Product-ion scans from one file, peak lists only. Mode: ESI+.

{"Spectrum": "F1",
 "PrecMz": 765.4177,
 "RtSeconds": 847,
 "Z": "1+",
 "ions": [[765.426, 999], [765.422, 924], [765.413, 453], [765.409, 291], [611.349, 150], [763.491, 102], [758.504, 100], [633.084, 81], [580.331, 74], [763.473, 72], [763.421, 65], [199.097, 61], [621.302, 58], [763.408, 34], [430.911, 13], [695.471, 12]]}

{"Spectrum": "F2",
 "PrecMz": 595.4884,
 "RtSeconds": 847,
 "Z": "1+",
 "ions": [[595.488, 999], [100.115, 266], [593.519, 201], [593.581, 195], [593.489, 133]]}

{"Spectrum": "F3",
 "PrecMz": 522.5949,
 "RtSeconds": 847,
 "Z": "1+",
 "ions": [[522.597, 999], [522.600, 976], [522.604, 676], [522.593, 229], [522.608, 180], [522.633, 15]]}

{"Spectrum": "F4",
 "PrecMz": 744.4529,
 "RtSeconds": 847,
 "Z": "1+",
 "ions": [[121.068, 999], [105.072, 871], [744.464, 728], [105.069, 608], [744.455, 527], [147.080, 314], [727.428, 271], [122.071, 263], [177.115, 228], [678.370, 228], [133.091, 155], [552.331, 105], [683.261, 81]]}

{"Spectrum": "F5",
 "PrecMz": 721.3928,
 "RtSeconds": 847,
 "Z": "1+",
 "ions": [[721.396, 999], [111.043, 102], [139.074, 99], [215.091, 43], [709.473, 43], [682.369, 14]]}

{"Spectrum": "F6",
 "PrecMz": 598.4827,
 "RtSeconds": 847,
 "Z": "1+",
 "ions": [[200.236, 999], [200.243, 577], [130.159, 243], [200.241, 218], [325.207, 218], [497.270, 218]]}

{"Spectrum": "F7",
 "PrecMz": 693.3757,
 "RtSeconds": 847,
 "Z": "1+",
 "ions": [[693.381, 999], [142.061, 328], [693.377, 328], [261.111, 292], [691.435, 263], [680.446, 220], [232.908, 195], [688.413, 177], [567.230, 170], [691.368, 79], [625.524, 36]]}

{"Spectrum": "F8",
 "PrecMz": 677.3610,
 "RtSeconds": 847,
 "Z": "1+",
 "ions": [[677.366, 999], [677.371, 660], [677.362, 127], [610.345, 114], [609.342, 82], [112.049, 75], [112.051, 69], [139.070, 69], [610.349, 68], [609.354, 64], [125.063, 62], [127.041, 58], [610.353, 56], [609.350, 54], [127.036, 50], [610.341, 50], [526.201, 48], [117.053, 46], [585.355, 43], [551.266, 40], [610.338, 40], [507.139, 38]]}

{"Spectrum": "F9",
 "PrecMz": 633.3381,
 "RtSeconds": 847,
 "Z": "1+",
 "ions": [[633.346, 999], [633.342, 929], [633.334, 812], [142.064, 285], [171.062, 267], [543.192, 261], [633.338, 261], [199.097, 257], [411.246, 233], [142.066, 215], [156.078, 205], [125.059, 196], [127.039, 187], [633.330, 187], [142.062, 178], [170.096, 169], [185.083, 147], [521.059, 126]]}

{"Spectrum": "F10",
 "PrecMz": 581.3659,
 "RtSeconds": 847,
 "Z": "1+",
 "ions": [[581.370, 999], [581.367, 519], [581.374, 259], [581.363, 203], [579.406, 47], [111.044, 44], [444.106, 40], [188.070, 34], [147.117, 31], [579.421, 29], [519.289, 25], [316.149, 20], [368.144, 13], [414.965, 6], [565.331, 6]]}

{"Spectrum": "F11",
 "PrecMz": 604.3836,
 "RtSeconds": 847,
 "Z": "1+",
 "ions": [[263.165, 999], [121.066, 865], [604.383, 749], [604.387, 719], [177.129, 684], [177.127, 669], [475.234, 562], [207.099, 502], [263.170, 404], [604.379, 396], [207.103, 368], [475.241, 363], [531.307, 343], [263.168, 305], [207.108, 293], [207.105, 278], [263.162, 272], [177.125, 235], [177.136, 225], [531.292, 225], [163.080, 220], [109.098, 214]]}

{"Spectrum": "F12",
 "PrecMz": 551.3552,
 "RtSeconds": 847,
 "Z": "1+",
 "ions": [[551.355, 999], [551.358, 463], [551.362, 151], [156.076, 135], [112.051, 96], [483.232, 93], [415.210, 91], [247.131, 90], [385.186, 81], [171.066, 68], [506.175, 68], [484.299, 63], [465.320, 59], [549.394, 59], [165.037, 47], [425.167, 33]]}

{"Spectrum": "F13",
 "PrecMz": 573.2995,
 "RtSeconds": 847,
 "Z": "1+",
 "ions": [[573.306, 999], [573.302, 532], [573.298, 395], [573.294, 345], [186.090, 194], [157.082, 167], [423.234, 165], [371.094, 162], [174.128, 158], [140.082, 135], [244.940, 133], [195.100, 110], [504.179, 74], [460.269, 68], [501.288, 52], [571.298, 27]]}

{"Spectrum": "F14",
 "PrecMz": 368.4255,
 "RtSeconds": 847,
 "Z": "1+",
 "ions": [[368.426, 999], [368.429, 599], [368.432, 307], [368.420, 126], [368.447, 111], [368.393, 52]]}

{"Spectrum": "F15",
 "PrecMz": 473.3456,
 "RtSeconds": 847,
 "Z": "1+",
 "ions": [[473.348, 999], [373.277, 233], [365.209, 154], [433.184, 147], [428.294, 122]]}

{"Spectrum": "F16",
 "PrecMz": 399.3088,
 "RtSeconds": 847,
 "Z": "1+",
 "ions": [[399.313, 999], [399.306, 385], [399.310, 233], [275.100, 65], [185.027, 61], [272.157, 57], [358.155, 53], [357.160, 52], [359.149, 50], [357.148, 48], [343.232, 44], [253.146, 38], [201.013, 24], [288.345, 21], [357.145, 9], [360.246, 9]]}

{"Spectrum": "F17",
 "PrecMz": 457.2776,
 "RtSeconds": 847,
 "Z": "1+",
 "ions": [[457.280, 999], [457.283, 448], [457.276, 356], [457.273, 278], [101.061, 161], [173.116, 110], [255.068, 104], [98.036, 87], [391.132, 87], [101.063, 85], [455.335, 84], [101.060, 83], [115.075, 79], [216.009, 75], [439.287, 70], [373.197, 67], [399.948, 16], [354.174, 12]]}

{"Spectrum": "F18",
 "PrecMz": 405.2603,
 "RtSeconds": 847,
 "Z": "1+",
 "ions": [[405.265, 999], [405.262, 693], [405.259, 241], [138.079, 94], [339.157, 65], [339.163, 63], [128.144, 61], [112.049, 50], [234.074, 44]]}

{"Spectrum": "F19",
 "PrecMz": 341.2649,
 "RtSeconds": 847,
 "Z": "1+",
 "ions": [[301.081, 999]]}

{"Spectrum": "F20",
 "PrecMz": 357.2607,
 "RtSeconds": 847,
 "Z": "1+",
 "ions": [[357.265, 999], [357.262, 536], [285.161, 42], [231.098, 24], [170.096, 16]]}

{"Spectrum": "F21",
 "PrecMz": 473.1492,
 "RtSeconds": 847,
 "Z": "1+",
 "ions": [[473.152, 999], [473.145, 537], [473.149, 423], [135.004, 365], [98.919, 170], [102.977, 163], [473.156, 155], [114.032, 146], [135.008, 143], [345.972, 139], [403.956, 139], [270.979, 134], [132.987, 126], [96.923, 125], [270.977, 119], [148.002, 117], [184.982, 116], [140.991, 112], [336.949, 112], [347.900, 107], [174.055, 105], [270.982, 101]]}

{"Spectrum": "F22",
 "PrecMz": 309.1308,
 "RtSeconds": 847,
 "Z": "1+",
 "ions": [[309.133, 999], [309.127, 301], [280.023, 60], [112.961, 48], [119.023, 46]]}

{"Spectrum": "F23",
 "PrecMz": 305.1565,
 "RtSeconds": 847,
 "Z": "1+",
 "ions": [[305.159, 999], [305.156, 686], [264.939, 260]]}

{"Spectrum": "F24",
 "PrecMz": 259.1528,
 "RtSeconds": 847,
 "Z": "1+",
 "ions": [[259.156, 999], [176.004, 119]]}

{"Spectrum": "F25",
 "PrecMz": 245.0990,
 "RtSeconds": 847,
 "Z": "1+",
 "ions": [[245.103, 999], [245.100, 937], [165.106, 250], [199.093, 231], [215.091, 162], [142.111, 33]]}

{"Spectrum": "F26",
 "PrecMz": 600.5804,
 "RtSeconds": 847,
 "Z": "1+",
 "ions": [[600.582, 999], [600.586, 675], [600.574, 416], [111.096, 367], [598.570, 308], [600.589, 178], [283.264, 70]]}

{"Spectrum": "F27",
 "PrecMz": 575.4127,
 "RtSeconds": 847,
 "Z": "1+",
 "ions": [[575.411, 999], [559.380, 567], [507.139, 552], [234.198, 492], [573.434, 328], [165.094, 306], [559.111, 149], [508.888, 82]]}

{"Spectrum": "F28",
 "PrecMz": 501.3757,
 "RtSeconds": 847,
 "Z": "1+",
 "ions": [[501.373, 999], [103.132, 575], [485.354, 379], [102.089, 283], [178.115, 283], [399.253, 132]]}

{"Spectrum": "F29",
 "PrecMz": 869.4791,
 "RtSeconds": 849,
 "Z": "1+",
 "ions": [[869.490, 999], [869.476, 471], [735.895, 79]]}

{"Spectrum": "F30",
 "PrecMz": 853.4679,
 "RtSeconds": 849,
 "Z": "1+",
 "ions": [[853.474, 999], [851.527, 122], [725.379, 63], [605.421, 15]]}

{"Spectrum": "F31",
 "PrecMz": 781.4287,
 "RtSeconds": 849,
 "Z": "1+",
 "ions": [[781.432, 999], [781.427, 483], [781.436, 369], [156.078, 233], [781.423, 215], [243.128, 200], [762.469, 97], [777.563, 43]]}

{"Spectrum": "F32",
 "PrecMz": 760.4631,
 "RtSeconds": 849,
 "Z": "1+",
 "ions": [[760.472, 999], [105.070, 967], [760.468, 766], [760.455, 726], [133.089, 639], [105.072, 636], [760.459, 529], [131.087, 391], [133.091, 383], [131.089, 344], [195.122, 316], [119.050, 312], [225.131, 284], [757.412, 280], [105.035, 272], [133.087, 249], [177.115, 249], [743.408, 249], [535.368, 217], [421.240, 209], [135.093, 205], [692.436, 190]]}

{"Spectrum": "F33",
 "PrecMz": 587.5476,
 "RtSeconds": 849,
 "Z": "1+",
 "ions": [[587.548, 999], [587.556, 563], [130.163, 285], [223.135, 149], [480.454, 145], [585.558, 125], [555.369, 113], [530.382, 85]]}

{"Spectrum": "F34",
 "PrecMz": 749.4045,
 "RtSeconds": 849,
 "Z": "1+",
 "ions": [[749.409, 999], [749.413, 565], [749.404, 289], [164.115, 86], [708.248, 85], [745.451, 78], [311.265, 71], [707.139, 70], [607.249, 69], [740.485, 62], [170.967, 55], [702.989, 53], [664.123, 47], [681.391, 45], [744.451, 45], [747.373, 45], [465.027, 43], [733.355, 30], [156.068, 27], [718.907, 27], [704.196, 26], [609.054, 24]]}

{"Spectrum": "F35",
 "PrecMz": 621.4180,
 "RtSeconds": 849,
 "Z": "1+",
 "ions": [[621.420, 999], [621.424, 687], [621.416, 242], [619.444, 115], [105.038, 102], [123.081, 102], [150.070, 90], [165.092, 89], [104.994, 88], [532.396, 79], [233.190, 78], [619.448, 70], [122.069, 63], [451.177, 58], [604.422, 57], [485.336, 53], [619.397, 40], [603.420, 36], [619.436, 34], [323.181, 31], [559.391, 14]]}

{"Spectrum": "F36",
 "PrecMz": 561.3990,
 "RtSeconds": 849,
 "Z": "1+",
 "ions": [[561.400, 999], [561.404, 549], [493.313, 257], [425.138, 141], [337.280, 133], [126.065, 131], [559.358, 121], [357.970, 119], [559.324, 113], [436.351, 92], [489.292, 92], [559.384, 78]]}

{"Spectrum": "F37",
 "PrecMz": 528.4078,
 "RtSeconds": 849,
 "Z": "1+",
 "ions": [[528.411, 999], [528.407, 762], [511.387, 735], [511.401, 493], [371.231, 447], [512.359, 433], [328.206, 424], [511.390, 406], [511.394, 401], [265.168, 342], [229.216, 338], [371.234, 333], [481.227, 297], [378.215, 292], [512.388, 283], [511.383, 274], [513.368, 260], [133.089, 255], [467.026, 242], [511.712, 233], [528.400, 228], [512.395, 205]]}

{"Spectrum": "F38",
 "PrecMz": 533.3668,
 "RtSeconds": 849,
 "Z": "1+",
 "ions": [[533.363, 999], [533.370, 828], [533.367, 433], [533.359, 353], [533.374, 192], [531.423, 68], [230.971, 58], [100.114, 55], [474.198, 34], [449.189, 28], [531.387, 28], [489.991, 26], [531.383, 25]]}

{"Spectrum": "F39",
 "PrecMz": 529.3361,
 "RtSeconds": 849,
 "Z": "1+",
 "ions": [[529.334, 999], [529.341, 638], [527.391, 151], [101.063, 111], [158.100, 85], [465.187, 69], [170.094, 65], [304.130, 65], [385.229, 60], [322.082, 57], [127.112, 52], [364.092, 48], [526.669, 39], [371.234, 36], [96.995, 28]]}

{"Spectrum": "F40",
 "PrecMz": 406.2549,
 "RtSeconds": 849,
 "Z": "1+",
 "ions": [[406.255, 999], [406.252, 384], [406.258, 252], [105.070, 108], [118.068, 94], [390.214, 92], [119.085, 87], [197.122, 85], [119.083, 78], [196.110, 75], [196.114, 70], [390.223, 67], [391.232, 59], [390.226, 57], [390.217, 29]]}

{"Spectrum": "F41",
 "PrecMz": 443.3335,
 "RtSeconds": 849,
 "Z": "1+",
 "ions": [[443.337, 999], [443.334, 512], [443.330, 213], [399.253, 132], [399.250, 96], [116.106, 62], [121.066, 62], [199.077, 59], [427.307, 55], [199.075, 54], [159.125, 52], [315.177, 52], [400.251, 50], [399.262, 50], [299.168, 46], [299.165, 45], [315.180, 43], [401.172, 43], [400.261, 42], [280.203, 41], [376.213, 41], [271.154, 37]]}

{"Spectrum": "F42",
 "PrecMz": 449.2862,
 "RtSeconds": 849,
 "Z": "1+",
 "ions": [[449.289, 999], [449.293, 305], [449.286, 245], [96.096, 66], [98.034, 56], [127.037, 40]]}

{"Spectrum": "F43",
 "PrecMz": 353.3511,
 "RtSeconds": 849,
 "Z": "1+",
 "ions": [[353.357, 999], [353.351, 700], [353.354, 286], [353.360, 199], [353.205, 70]]}

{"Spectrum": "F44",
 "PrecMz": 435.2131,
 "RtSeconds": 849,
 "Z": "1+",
 "ions": [[321.147, 999], [435.209, 597], [435.216, 532], [115.080, 521], [115.077, 492], [125.100, 244], [322.151, 237], [262.066, 190]]}

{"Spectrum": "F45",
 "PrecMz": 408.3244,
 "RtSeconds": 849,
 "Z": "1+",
 "ions": [[408.325, 999], [408.328, 833], [408.319, 407], [211.185, 317], [408.322, 258], [211.182, 158], [109.101, 95], [111.094, 80], [168.154, 80], [95.087, 79], [269.213, 78], [362.354, 77], [99.084, 76], [177.018, 68], [198.153, 68], [136.114, 57], [323.229, 55], [305.247, 36], [325.138, 30]]}

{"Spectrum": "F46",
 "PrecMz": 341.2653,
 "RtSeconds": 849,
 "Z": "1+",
 "ions": [[341.268, 999], [341.262, 333], [322.258, 79], [282.267, 52], [301.084, 36], [284.206, 25], [301.078, 23]]}

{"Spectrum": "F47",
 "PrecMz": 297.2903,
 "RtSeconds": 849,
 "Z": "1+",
 "ions": [[297.290, 999], [297.293, 798], [171.151, 316], [97.101, 308], [186.226, 292], [97.104, 288], [186.222, 249], [255.293, 205], [256.276, 154], [213.206, 142], [186.224, 79]]}

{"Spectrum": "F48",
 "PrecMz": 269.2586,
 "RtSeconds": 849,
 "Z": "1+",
 "ions": [[186.224, 999], [186.222, 908], [186.226, 659], [100.112, 394], [102.130, 357], [186.219, 330], [269.260, 204], [102.128, 171], [184.209, 168], [114.130, 165], [128.144, 124], [195.177, 119], [227.258, 70], [100.115, 68]]}

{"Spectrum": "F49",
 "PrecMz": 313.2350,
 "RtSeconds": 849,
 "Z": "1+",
 "ions": [[313.236, 999], [313.239, 672], [313.233, 269], [247.171, 51], [271.097, 37]]}

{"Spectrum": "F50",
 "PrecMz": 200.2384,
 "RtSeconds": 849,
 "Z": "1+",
 "ions": [[200.241, 999], [200.238, 654], [116.144, 67], [116.146, 62]]}

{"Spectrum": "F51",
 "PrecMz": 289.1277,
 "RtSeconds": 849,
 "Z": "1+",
 "ions": [[289.126, 999], [289.129, 836], [289.132, 442], [289.124, 169], [120.002, 128]]}

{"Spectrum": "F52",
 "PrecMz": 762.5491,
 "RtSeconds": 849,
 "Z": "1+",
 "ions": [[102.128, 999], [101.072, 699], [102.130, 659], [102.092, 401], [102.127, 340], [101.074, 219], [102.132, 190], [100.115, 147], [101.071, 121], [103.132, 84], [226.951, 72], [723.397, 72], [663.455, 68], [99.093, 64], [100.112, 64], [103.134, 62], [102.095, 60], [724.392, 60], [100.107, 54], [100.117, 51], [103.095, 48], [663.443, 44]]}

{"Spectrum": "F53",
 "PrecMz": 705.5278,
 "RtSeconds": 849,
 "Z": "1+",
 "ions": [[703.550, 999], [705.530, 946], [306.137, 886], [520.374, 826], [703.554, 758], [701.402, 623], [95.088, 616], [703.383, 608], [703.659, 593], [662.511, 556], [107.968, 533], [705.534, 503], [119.090, 496], [520.359, 488], [378.276, 435], [125.098, 428], [635.468, 428], [665.463, 428], [109.101, 421], [549.379, 406], [197.080, 398], [505.369, 398]]}

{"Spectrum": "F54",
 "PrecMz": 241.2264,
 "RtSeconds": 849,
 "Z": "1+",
 "ions": [[111.118, 999], [241.229, 754]]}

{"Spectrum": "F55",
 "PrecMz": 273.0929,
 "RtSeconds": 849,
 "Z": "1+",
 "ions": [[273.093, 999], [154.972, 460], [231.122, 263]]}

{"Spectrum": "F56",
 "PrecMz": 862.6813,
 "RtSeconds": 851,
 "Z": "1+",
 "ions": [[200.241, 999], [200.238, 834], [200.243, 413], [200.236, 300], [201.242, 235], [200.245, 181], [201.246, 111], [109.101, 95], [201.239, 95], [201.248, 82], [201.244, 80], [226.951, 61], [100.121, 54], [133.089, 50], [109.104, 50], [795.623, 50], [157.084, 48], [202.247, 41], [201.114, 39], [535.423, 39], [577.566, 36], [860.724, 36]]}

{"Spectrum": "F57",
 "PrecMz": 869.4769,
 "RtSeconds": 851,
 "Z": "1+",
 "ions": [[869.485, 999], [869.476, 575], [869.481, 327], [421.126, 219], [183.101, 216], [869.471, 154], [242.918, 137], [736.538, 97], [863.619, 85], [499.351, 60], [867.501, 28]]}

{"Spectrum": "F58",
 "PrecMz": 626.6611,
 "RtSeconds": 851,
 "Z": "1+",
 "ions": [[626.659, 999], [626.667, 838], [626.663, 275], [626.655, 163], [297.336, 77]]}

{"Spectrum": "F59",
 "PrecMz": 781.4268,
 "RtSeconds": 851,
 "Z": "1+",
 "ions": [[781.432, 999], [781.436, 625], [781.427, 397], [781.423, 239], [781.419, 162], [100.076, 107], [171.099, 85], [141.055, 83], [779.511, 78], [362.929, 69], [531.409, 66], [779.503, 59], [95.048, 56], [523.320, 55], [697.448, 53], [494.353, 51], [615.388, 51], [778.563, 45], [752.726, 44], [762.456, 39], [723.507, 35], [687.447, 31]]}

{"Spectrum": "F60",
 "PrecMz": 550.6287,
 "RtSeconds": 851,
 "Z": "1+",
 "ions": [[550.631, 999], [550.691, 68], [550.472, 27], [551.047, 12]]}

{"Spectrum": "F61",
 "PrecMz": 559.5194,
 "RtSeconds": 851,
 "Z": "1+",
 "ions": [[559.522, 999], [525.433, 63]]}

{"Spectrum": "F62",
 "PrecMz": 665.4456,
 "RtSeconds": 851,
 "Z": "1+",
 "ions": [[665.451, 999], [665.447, 659], [665.455, 231], [665.443, 220], [121.062, 193], [362.297, 179], [101.061, 112], [421.240, 104], [209.123, 102], [362.294, 83], [147.082, 82], [176.100, 82], [649.519, 81], [134.093, 79], [649.531, 75], [373.090, 70], [651.474, 67], [663.467, 67], [663.471, 61], [156.076, 60], [538.136, 54], [663.427, 47]]}

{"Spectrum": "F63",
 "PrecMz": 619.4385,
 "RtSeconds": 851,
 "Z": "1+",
 "ions": [[619.440, 999], [133.087, 774], [603.404, 594], [600.450, 576], [165.094, 382], [121.068, 378], [191.112, 347], [131.073, 333], [617.322, 315], [215.130, 288], [484.310, 266], [194.121, 252], [234.125, 239], [617.467, 189], [551.436, 180], [495.137, 130], [560.386, 130]]}

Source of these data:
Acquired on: timsTOF fleX
Method: timsTOF fleX
Run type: blank
Dataset: TIMSCONVERT Raw Data LC-TIMS-MS/MS MALDI-TIMS-qTOF-DD MAALDI-TIMS-qTOF-IMS
